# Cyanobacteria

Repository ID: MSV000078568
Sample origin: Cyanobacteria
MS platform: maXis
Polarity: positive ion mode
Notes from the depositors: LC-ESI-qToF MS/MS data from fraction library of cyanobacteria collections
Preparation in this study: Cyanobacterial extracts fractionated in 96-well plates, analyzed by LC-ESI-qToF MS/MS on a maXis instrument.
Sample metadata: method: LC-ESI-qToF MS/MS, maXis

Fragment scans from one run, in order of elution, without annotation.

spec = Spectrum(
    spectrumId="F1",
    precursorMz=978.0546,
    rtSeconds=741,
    peaks={158.962: 137, 226.950: 207, 294.935: 152, 430.914: 310, 494.564: 139, 495.563: 128, 497.316: 225, 502.492: 181, 559.293: 163, 634.883: 135, 702.862: 177, 770.856: 192, 775.533: 1000, 776.535: 475, 777.545: 161, 778.538: 152, 797.513: 248, 844.542: 133, 896.544: 111, 906.830: 116, 933.486: 209, 934.497: 146}
)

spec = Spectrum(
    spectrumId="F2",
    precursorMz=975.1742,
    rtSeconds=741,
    peaks={217.107: 114, 226.956: 177, 309.279: 158, 310.174: 147, 362.928: 302, 430.913: 413, 466.539: 235, 494.565: 563, 495.570: 315, 498.897: 372, 566.902: 209, 770.847: 114, 775.534: 1000, 776.532: 298, 777.529: 140, 797.510: 164, 798.521: 179, 838.843: 186, 906.826: 149, 933.493: 184, 972.714: 313, 973.623: 119}
)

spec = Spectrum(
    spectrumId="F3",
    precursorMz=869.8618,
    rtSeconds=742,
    peaks={226.950: 61, 291.193: 87, 497.308: 140, 533.256: 417, 534.256: 134, 535.251: 43, 585.449: 121, 586.451: 60, 592.266: 369, 593.274: 990, 594.280: 297, 595.279: 72, 643.499: 41, 769.558: 337, 770.558: 104, 771.576: 71, 801.549: 1000, 802.553: 536, 803.557: 129, 823.535: 92, 853.661: 50, 865.632: 64}
)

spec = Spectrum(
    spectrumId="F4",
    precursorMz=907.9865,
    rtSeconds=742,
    peaks={158.960: 99, 187.797: 62, 226.952: 317, 362.926: 123, 403.145: 53, 413.005: 54, 430.916: 72, 497.308: 96, 498.897: 52, 519.284: 70, 533.419: 59, 537.213: 51, 566.888: 97, 589.375: 52, 634.869: 124, 635.874: 69, 702.865: 53, 770.849: 51, 775.529: 1000, 776.536: 534, 777.535: 97, 838.891: 56}
)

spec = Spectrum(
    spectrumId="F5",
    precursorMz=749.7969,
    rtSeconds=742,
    peaks={148.005: 115, 173.101: 115, 228.226: 115, 243.982: 132, 285.253: 95, 292.219: 113, 309.288: 117, 469.280: 275, 491.284: 104, 494.570: 137, 517.532: 98, 573.501: 111, 591.521: 104, 679.603: 98, 685.437: 117, 709.380: 1000, 710.380: 230, 711.388: 245, 712.384: 121, 746.839: 208, 747.494: 312, 747.818: 106}
)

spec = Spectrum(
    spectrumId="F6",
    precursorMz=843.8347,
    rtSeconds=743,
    peaks={226.951: 39, 324.199: 30, 325.210: 38, 363.921: 29, 368.909: 34, 453.179: 30, 475.331: 66, 497.311: 148, 498.308: 72, 501.341: 29, 519.291: 90, 520.310: 44, 711.088: 33, 773.124: 33, 775.532: 1000, 776.537: 529, 776.697: 30, 777.542: 235, 778.560: 76, 797.515: 51, 840.670: 79, 841.675: 59}
)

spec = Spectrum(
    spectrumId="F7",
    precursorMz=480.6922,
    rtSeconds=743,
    peaks={158.961: 259, 223.992: 302, 226.252: 241, 226.950: 241, 228.231: 636, 239.237: 247, 242.284: 247, 243.249: 228, 254.248: 309, 256.262: 1000, 257.270: 290, 314.100: 265, 315.198: 321, 354.368: 290, 373.156: 216, 394.414: 247, 435.263: 235, 437.012: 222, 478.360: 346, 478.419: 241, 478.515: 309, 478.824: 241}
)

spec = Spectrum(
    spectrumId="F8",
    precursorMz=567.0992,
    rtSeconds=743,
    peaks={158.963: 483, 160.970: 89, 226.948: 1000, 282.316: 125, 283.320: 83, 294.935: 268, 294.971: 87, 320.858: 106, 325.164: 106, 327.335: 91, 362.928: 728, 430.912: 258, 479.556: 100, 480.572: 109, 492.526: 87, 510.566: 94, 532.353: 153, 563.855: 96, 564.490: 104, 564.592: 147, 565.046: 149, 565.344: 96}
)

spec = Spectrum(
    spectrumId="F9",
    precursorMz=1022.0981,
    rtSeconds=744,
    peaks={226.950: 1000, 358.387: 442, 362.929: 462, 365.139: 500, 385.897: 442, 495.561: 423, 512.510: 414, 533.244: 414, 537.296: 404, 574.293: 481, 684.481: 404, 693.276: 567, 723.248: 433, 749.525: 414, 780.689: 606, 802.552: 491, 817.523: 394, 821.564: 404, 902.581: 404, 954.669: 471, 1019.681: 433, 1019.726: 519}
)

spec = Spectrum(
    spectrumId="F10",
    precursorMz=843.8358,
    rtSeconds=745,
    peaks={137.097: 51, 178.153: 47, 192.966: 44, 226.952: 112, 239.243: 46, 261.089: 48, 286.241: 47, 408.262: 54, 497.305: 145, 498.312: 48, 519.298: 66, 705.457: 47, 775.371: 48, 775.530: 1000, 776.536: 531, 777.545: 173, 784.688: 45, 797.518: 73, 798.518: 59, 840.497: 50, 840.650: 51, 841.605: 59}
)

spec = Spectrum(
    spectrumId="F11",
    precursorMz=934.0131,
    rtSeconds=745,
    peaks={158.961: 39, 218.916: 36, 277.214: 42, 362.926: 60, 386.190: 38, 390.283: 39, 430.918: 36, 466.533: 47, 475.329: 38, 497.312: 55, 545.301: 46, 573.251: 71, 630.251: 47, 635.200: 39, 681.420: 55, 722.984: 39, 770.856: 37, 796.779: 40, 801.548: 1000, 802.551: 324, 803.547: 45, 891.515: 54}
)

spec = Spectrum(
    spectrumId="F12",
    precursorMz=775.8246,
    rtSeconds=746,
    peaks={129.055: 59, 142.936: 81, 203.055: 95, 209.130: 58, 226.950: 184, 243.080: 72, 297.147: 57, 297.284: 68, 313.274: 280, 314.269: 57, 430.911: 72, 475.330: 78, 491.326: 76, 497.308: 1000, 498.309: 175, 499.310: 75, 519.293: 470, 520.291: 96, 719.500: 59, 771.589: 62, 772.205: 60, 773.650: 58}
)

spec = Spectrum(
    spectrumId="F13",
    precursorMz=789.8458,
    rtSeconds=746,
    peaks={158.968: 293, 327.287: 240, 328.303: 245, 449.331: 226, 461.505: 260, 488.877: 231, 497.306: 673, 498.307: 332, 511.321: 913, 512.331: 438, 519.292: 616, 520.304: 447, 533.308: 404, 534.308: 351, 583.876: 231, 650.568: 231, 651.859: 255, 756.529: 467, 757.032: 1000, 757.535: 346, 763.224: 279, 787.590: 385}
)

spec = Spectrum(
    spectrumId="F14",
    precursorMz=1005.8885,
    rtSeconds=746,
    peaks={158.958: 121, 249.159: 82, 259.090: 82, 294.936: 86, 362.930: 85, 430.916: 99, 494.566: 219, 495.560: 131, 497.314: 96, 505.255: 79, 537.294: 77, 545.312: 91, 585.303: 82, 702.861: 82, 801.552: 1000, 802.552: 415, 934.660: 95, 959.504: 263, 960.505: 136, 961.509: 92, 1001.717: 95, 1002.693: 95}
)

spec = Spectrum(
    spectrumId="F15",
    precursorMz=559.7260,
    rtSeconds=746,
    peaks={142.936: 776, 203.908: 582, 226.946: 522, 249.922: 582, 285.895: 582, 289.913: 567, 294.942: 567, 335.218: 612, 352.870: 686, 352.900: 955, 358.364: 686, 420.886: 1000, 443.973: 791, 491.406: 612, 515.161: 642, 517.431: 716, 526.281: 537, 527.318: 537, 554.556: 597, 556.348: 582, 556.546: 865, 556.869: 552}
)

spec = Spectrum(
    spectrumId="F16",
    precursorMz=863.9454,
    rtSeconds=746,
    peaks={109.030: 71, 195.145: 66, 226.948: 119, 239.246: 59, 347.278: 73, 352.896: 59, 497.306: 59, 502.366: 54, 512.320: 60, 537.308: 54, 545.304: 114, 572.482: 55, 583.263: 55, 585.317: 54, 617.482: 55, 686.455: 56, 801.549: 1000, 802.549: 84, 823.532: 72, 860.658: 68, 860.704: 54, 861.593: 55}
)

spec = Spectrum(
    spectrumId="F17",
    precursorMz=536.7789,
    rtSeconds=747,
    peaks={95.089: 493, 189.135: 747, 195.028: 493, 200.953: 640, 202.938: 587, 214.245: 547, 226.961: 573, 231.931: 747, 266.282: 667, 282.273: 547, 282.314: 747, 284.298: 1000, 381.803: 627, 447.254: 573, 469.089: 520, 497.290: 560, 503.330: 573, 533.312: 760, 533.554: 600, 533.601: 533, 533.850: 560, 534.590: 507}
)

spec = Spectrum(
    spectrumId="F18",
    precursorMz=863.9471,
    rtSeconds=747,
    peaks={156.989: 119, 158.962: 77, 269.201: 91, 320.862: 96, 352.894: 96, 362.924: 102, 497.309: 79, 512.326: 85, 539.951: 102, 545.314: 117, 611.505: 85, 651.874: 91, 700.910: 81, 792.554: 142, 796.609: 83, 801.548: 1000, 801.672: 104, 802.556: 125, 860.688: 127, 861.593: 134, 861.653: 93, 863.943: 85}
)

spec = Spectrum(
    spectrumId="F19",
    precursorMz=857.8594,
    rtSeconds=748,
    peaks={136.124: 224, 177.052: 133, 195.099: 133, 226.949: 339, 244.238: 133, 283.264: 295, 314.271: 142, 338.976: 142, 362.688: 153, 430.247: 145, 430.917: 159, 453.187: 142, 511.315: 133, 512.329: 159, 519.331: 224, 528.321: 136, 577.307: 139, 788.571: 195, 789.553: 1000, 790.559: 608, 791.559: 295, 852.854: 150}
)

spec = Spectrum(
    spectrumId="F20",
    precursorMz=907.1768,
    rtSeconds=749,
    peaks={158.963: 217, 218.122: 75, 226.951: 1000, 362.921: 200, 430.914: 110, 453.320: 61, 497.306: 97, 498.899: 90, 499.933: 78, 504.230: 60, 519.284: 79, 566.889: 129, 609.809: 58, 634.872: 158, 702.870: 114, 703.875: 66, 770.853: 96, 771.858: 81, 775.532: 444, 776.543: 122, 838.842: 92, 904.590: 58}
)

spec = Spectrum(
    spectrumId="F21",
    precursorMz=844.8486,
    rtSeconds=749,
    peaks={178.138: 121, 204.045: 96, 226.950: 343, 294.945: 112, 326.729: 96, 333.275: 102, 362.919: 150, 371.166: 127, 404.919: 96, 430.916: 106, 497.308: 152, 498.319: 100, 519.287: 162, 520.297: 148, 575.044: 119, 593.362: 112, 599.446: 110, 775.531: 1000, 776.536: 653, 777.544: 191, 778.538: 137, 797.519: 177}
)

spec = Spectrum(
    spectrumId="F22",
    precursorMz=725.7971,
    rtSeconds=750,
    peaks={127.036: 64, 137.130: 64, 158.962: 74, 202.080: 65, 203.053: 105, 211.206: 65, 226.985: 68, 239.233: 110, 243.087: 65, 252.877: 110, 272.194: 70, 430.927: 64, 453.883: 67, 469.275: 433, 470.279: 131, 497.305: 196, 498.301: 99, 555.857: 76, 561.114: 80, 685.435: 1000, 686.433: 630, 687.440: 211}
)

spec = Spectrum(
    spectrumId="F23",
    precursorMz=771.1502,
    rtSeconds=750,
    peaks={158.963: 237, 185.041: 77, 203.065: 79, 226.948: 1000, 227.951: 96, 243.085: 77, 294.933: 96, 313.276: 125, 335.257: 98, 362.923: 219, 430.914: 491, 431.926: 100, 497.306: 397, 498.897: 334, 519.289: 135, 520.285: 89, 522.624: 87, 566.888: 381, 567.106: 87, 634.875: 303, 702.858: 81, 769.532: 128}
)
